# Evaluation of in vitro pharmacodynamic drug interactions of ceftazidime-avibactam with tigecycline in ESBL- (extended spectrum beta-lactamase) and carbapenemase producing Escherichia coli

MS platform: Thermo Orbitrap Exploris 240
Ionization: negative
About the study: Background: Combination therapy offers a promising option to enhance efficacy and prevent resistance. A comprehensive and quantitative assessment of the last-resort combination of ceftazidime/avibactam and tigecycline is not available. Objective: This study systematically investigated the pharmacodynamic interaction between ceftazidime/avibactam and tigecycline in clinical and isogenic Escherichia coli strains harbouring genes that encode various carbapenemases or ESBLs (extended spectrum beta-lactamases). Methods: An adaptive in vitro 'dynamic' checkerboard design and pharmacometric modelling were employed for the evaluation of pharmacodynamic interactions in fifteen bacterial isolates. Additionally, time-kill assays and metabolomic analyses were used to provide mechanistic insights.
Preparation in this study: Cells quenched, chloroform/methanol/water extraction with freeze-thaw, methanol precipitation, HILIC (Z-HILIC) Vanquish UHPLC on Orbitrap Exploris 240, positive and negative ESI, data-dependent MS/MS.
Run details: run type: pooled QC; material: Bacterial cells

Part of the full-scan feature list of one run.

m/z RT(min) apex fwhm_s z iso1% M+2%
136.8633 1.82 7.5e5 11 - - -
233.1045 1.83 2.0e5 4 - - -
271.1664 1.83 1.2e5 9 1 16 -
166.0511 1.83 9.0e4 9 - - -
194.9739 1.84 3.9e5 4 - - -
196.9721 1.84 1.9e5 4 - - -
275.0113 1.84 1.8e5 5 - - -
267.2331 1.84 1.5e5 95 - - -
186.0787 1.84 1.3e5 5 - - -
198.0787 1.84 8.5e4 4 - - -
163.9084 1.85 1.5e5 2 - - -
109.0408 1.86 3.4e5 4 - - -
145.0521 1.86 2.2e5 2 - - -
132.0569 1.86 1.6e5 3 - - -
107.0364 1.86 1.5e5 4 - - -
130.0412 1.86 1.3e5 2 - - -
60.0182 1.86 1.1e5 9 - - -
159.0679 1.86 1.0e5 5 - - -
131.0365 1.86 1.0e5 4 - - -
133.0521 1.86 1.0e5 4 - - -
267.0922 1.86 9.9e4 6 - - -
203.9396 1.87 4.5e5 7 - - -
205.9376 1.87 1.9e5 7 - - -
229.9823 1.87 8.5e4 21 - - -
61.0181 1.88 2.1e6 6 - - -
136.8633 1.88 7.7e5 4 - - -
203.0351 1.88 4.4e5 4 1 11 -
234.7616 1.88 2.0e5 11 - - -
100.9337 1.88 1.1e5 10 - - -
202.0272 1.88 1.0e5 4 - - -
156.9125 1.89 1.2e5 35 - - -
227.9131 1.89 9.2e4 4 - - -
254.2208 1.90 1.2e5 60 - - -
214.1450 1.90 1.1e5 7 - - -
90.0098 1.90 8.9e4 6 - - -
208.9348 1.93 1.7e5 24 - - -
253.2175 1.94 6.3e5 90 - - -
342.2402 1.94 5.6e5 6 1 15 -
170.8334 1.94 5.3e5 33 - - -
168.8364 1.94 3.4e5 35 - - -
